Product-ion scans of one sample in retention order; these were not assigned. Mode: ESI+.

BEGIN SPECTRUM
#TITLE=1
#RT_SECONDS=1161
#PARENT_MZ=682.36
# m/e	rel_int
255.217	19
637.312	42
665.425	100
673.741	3
END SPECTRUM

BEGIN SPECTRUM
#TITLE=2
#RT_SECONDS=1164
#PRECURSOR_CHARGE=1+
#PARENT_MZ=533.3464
# m/e	rel_int
255.300	43
307.328	8
379.422	8
391.444	15
392.349	61
403.336	9
421.441	39
457.337	9
473.477	21
474.389	16
475.448	28
477.322	10
487.434	14
497.566	13
498.491	11
515.416	100
516.431	70
524.839	35
END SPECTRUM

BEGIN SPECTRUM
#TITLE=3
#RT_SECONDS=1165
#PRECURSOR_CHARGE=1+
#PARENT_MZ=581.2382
# m/e	rel_int
147.117	5
239.046	6
295.109	3
337.023	29
393.085	44
469.116	22
525.179	98
526.182	5
581.241	100
END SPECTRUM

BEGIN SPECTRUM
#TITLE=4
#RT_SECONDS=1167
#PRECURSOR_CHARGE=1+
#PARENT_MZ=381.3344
# m/e	rel_int
95.085	17
97.101	10
109.101	49
111.080	9
111.116	12
123.116	33
137.132	17
140.143	8
149.059	17
149.132	12
151.148	29
163.147	17
165.163	8
191.179	18
205.194	9
259.168	8
345.314	20
363.324	100
END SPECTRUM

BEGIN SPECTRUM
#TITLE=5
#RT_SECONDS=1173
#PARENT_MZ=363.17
# m/e	rel_int
251.046	61
307.108	100
363.171	49
END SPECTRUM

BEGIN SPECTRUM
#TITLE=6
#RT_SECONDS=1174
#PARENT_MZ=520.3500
# m/e	rel_int
307.108	19
363.170	100
419.233	28
475.296	3
END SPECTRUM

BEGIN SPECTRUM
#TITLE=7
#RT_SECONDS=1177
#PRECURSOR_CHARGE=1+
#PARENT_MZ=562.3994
# m/e	rel_int
283.245	16
412.861	3
423.377	3
433.440	3
450.116	5
475.528	7
476.299	10
495.992	3
499.447	4
516.411	3
527.389	4
530.383	3
531.737	3
532.460	10
543.486	6
544.470	14
545.436	15
553.995	100
END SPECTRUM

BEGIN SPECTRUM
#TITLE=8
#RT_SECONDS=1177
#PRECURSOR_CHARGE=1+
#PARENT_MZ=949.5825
# m/e	rel_int
251.046	5
307.108	25
363.170	100
419.233	28
475.295	3
END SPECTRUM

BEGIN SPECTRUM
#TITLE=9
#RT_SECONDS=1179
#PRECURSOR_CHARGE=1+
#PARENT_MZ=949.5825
# m/e	rel_int
251.007	7
307.075	12
363.121	57
419.173	53
475.234	100
475.972	2
END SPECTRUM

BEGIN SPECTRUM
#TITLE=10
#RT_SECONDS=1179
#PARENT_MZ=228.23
# m/e	rel_int
170.129	3
175.214	35
193.182	86
210.173	19
211.164	100
END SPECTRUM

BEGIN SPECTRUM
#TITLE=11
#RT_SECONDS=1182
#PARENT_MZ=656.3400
# m/e	rel_int
199.109	5
215.158	3
463.286	12
479.371	3
580.741	3
587.583	3
598.511	2
600.354	2
604.884	2
605.550	6
611.474	12
621.556	3
638.698	15
639.406	100
647.728	3
END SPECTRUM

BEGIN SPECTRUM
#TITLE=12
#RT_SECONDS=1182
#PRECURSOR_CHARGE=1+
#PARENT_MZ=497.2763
# m/e	rel_int
235.047	1
385.152	2
437.203	2
441.214	27
442.218	30
497.277	100
END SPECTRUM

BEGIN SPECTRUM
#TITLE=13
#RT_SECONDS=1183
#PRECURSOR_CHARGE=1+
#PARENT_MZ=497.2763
# m/e	rel_int
391.774	6
435.430	9
436.712	2
437.358	18
438.287	3
440.243	4
441.260	34
442.257	100
443.298	6
453.458	9
463.373	7
479.547	3
480.411	22
481.360	24
489.651	6
END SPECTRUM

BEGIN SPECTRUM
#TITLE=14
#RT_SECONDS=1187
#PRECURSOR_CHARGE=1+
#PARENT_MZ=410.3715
# m/e	rel_int
123.083	4
280.271	5
288.156	5
337.746	3
350.311	8
351.367	6
352.383	64
354.310	6
364.294	3
365.281	13
368.892	10
374.316	14
375.347	5
378.263	4
391.386	7
392.334	100
393.351	26
395.368	4
END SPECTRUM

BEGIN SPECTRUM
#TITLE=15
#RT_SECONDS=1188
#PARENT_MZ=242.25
# m/e	rel_int
97.107	5
109.080	4
111.088	7
128.034	4
137.174	7
143.142	6
156.129	4
166.203	4
170.180	5
186.123	4
189.214	45
199.165	6
200.172	16
201.152	10
206.153	14
207.178	93
224.147	75
225.139	100
END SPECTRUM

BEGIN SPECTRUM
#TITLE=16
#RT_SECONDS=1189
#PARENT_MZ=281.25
# m/e	rel_int
109.131	6
123.137	9
137.159	11
141.090	5
151.154	11
155.066	6
165.203	11
169.168	8
183.159	10
197.144	13
206.135	5
207.171	24
211.189	9
225.189	9
235.254	40
246.254	9
263.262	100
264.255	24
END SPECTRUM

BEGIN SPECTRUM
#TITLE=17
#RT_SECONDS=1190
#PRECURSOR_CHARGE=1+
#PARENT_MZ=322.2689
# m/e	rel_int
149.059	5
177.163	6
180.226	6
195.047	7
196.191	10
210.261	10
220.181	17
238.210	9
247.251	5
265.310	6
266.310	15
276.308	9
277.280	8
280.329	7
286.264	9
294.224	6
304.250	100
305.211	47
END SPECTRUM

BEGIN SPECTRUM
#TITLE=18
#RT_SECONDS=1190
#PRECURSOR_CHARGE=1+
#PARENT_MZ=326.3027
# m/e	rel_int
284.294	7
298.309	100
326.303	91
END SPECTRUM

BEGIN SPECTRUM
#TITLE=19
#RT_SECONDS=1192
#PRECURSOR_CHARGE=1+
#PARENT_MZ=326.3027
# m/e	rel_int
284.195	6
290.259	2
291.271	3
298.306	100
308.294	15
309.252	9
326.300	38
END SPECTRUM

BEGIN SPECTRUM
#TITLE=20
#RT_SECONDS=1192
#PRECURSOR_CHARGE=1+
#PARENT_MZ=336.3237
# m/e	rel_int
95.085	21
97.101	12
109.101	19
111.116	9
114.091	9
121.101	10
123.116	14
128.106	8
135.116	10
137.132	9
142.122	7
147.116	8
149.132	9
161.132	9
175.148	8
301.288	59
319.298	100
336.323	98
END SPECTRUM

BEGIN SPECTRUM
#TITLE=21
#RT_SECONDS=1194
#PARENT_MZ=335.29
# m/e	rel_int
95.090	7
109.070	9
123.074	10
149.084	8
151.124	7
179.160	9
209.199	7
221.178	7
223.112	6
233.101	9
235.235	8
237.237	7
251.247	8
265.203	8
279.275	12
289.304	7
299.314	13
317.289	100
END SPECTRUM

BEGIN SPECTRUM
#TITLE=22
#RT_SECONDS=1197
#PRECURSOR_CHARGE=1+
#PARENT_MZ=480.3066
# m/e	rel_int
255.056	3
339.305	100
462.292	57
463.297	20
END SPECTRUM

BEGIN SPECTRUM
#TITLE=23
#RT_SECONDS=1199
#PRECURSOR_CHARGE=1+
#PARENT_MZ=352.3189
# m/e	rel_int
95.085	29
97.101	7
109.101	25
121.101	6
123.116	19
135.116	6
137.132	11
141.127	7
142.158	9
151.147	5
161.132	7
195.173	5
251.199	5
299.272	5
307.298	9
317.283	19
335.293	100
352.321	22
END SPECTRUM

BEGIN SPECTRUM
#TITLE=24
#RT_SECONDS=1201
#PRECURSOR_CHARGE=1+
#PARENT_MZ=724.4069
# m/e	rel_int
309.330	18
364.288	37
539.393	21
590.734	17
637.657	30
638.538	19
661.576	55
664.524	19
666.575	28
675.578	27
678.480	16
688.561	18
689.577	40
690.647	36
706.559	62
707.509	100
715.615	41
716.397	21
END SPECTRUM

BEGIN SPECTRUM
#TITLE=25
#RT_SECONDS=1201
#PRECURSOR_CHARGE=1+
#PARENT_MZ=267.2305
# m/e	rel_int
95.085	30
97.100	12
109.101	31
111.116	10
113.059	17
123.080	9
123.116	35
137.132	45
141.090	15
151.147	24
165.127	17
165.163	16
179.142	20
183.137	43
221.226	17
231.210	13
249.220	51
267.231	100
END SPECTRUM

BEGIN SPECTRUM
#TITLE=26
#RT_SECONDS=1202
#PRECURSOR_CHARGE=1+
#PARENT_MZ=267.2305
# m/e	rel_int
83.117	4
95.099	5
97.086	3
109.090	5
123.089	11
137.077	9
151.152	10
165.146	11
169.150	6
179.107	6
183.130	19
193.174	4
197.216	7
209.164	3
211.145	5
221.215	19
231.176	12
249.241	100
END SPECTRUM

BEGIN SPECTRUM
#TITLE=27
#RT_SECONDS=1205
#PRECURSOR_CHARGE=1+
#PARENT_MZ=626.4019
# m/e	rel_int
255.231	2
285.163	3
309.252	3
341.203	36
553.283	17
607.910	3
609.312	100
609.951	3
END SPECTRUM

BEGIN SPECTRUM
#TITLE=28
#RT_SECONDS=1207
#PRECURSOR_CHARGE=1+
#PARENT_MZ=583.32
# m/e	rel_int
147.117	3
148.119	3
219.173	2
239.047	2
240.049	3
255.232	3
256.235	3
313.117	2
337.022	11
338.026	12
339.027	14
393.085	9
394.088	23
395.090	23
470.119	9
471.121	20
526.181	23
527.184	100
END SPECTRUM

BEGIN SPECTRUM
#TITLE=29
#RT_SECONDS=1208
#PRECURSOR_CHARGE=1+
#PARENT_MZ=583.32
# m/e	rel_int
219.128	4
341.282	12
525.264	3
526.193	24
527.166	100
528.107	4
538.347	3
555.250	2
565.251	46
566.285	4
583.312	9
END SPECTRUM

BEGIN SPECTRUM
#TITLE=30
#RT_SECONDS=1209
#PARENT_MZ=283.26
# m/e	rel_int
95.084	7
97.091	5
109.103	9
111.131	6
123.083	10
135.073	6
137.099	11
149.178	7
151.129	8
163.118	8
165.143	6
169.151	5
177.138	5
199.124	5
227.157	6
241.131	5
247.255	45
265.199	100
END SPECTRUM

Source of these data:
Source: Homo sapiens
Acquired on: LTQ Orbitrap Velos
Study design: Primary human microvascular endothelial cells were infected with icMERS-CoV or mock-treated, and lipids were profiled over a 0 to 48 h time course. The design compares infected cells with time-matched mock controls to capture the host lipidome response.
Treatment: mock infection
Method: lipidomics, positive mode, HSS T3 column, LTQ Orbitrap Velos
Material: primary human microvascular endothelial cells
Extract: MPLEx chloroform phase (lipids)
Time: 0 h
Project: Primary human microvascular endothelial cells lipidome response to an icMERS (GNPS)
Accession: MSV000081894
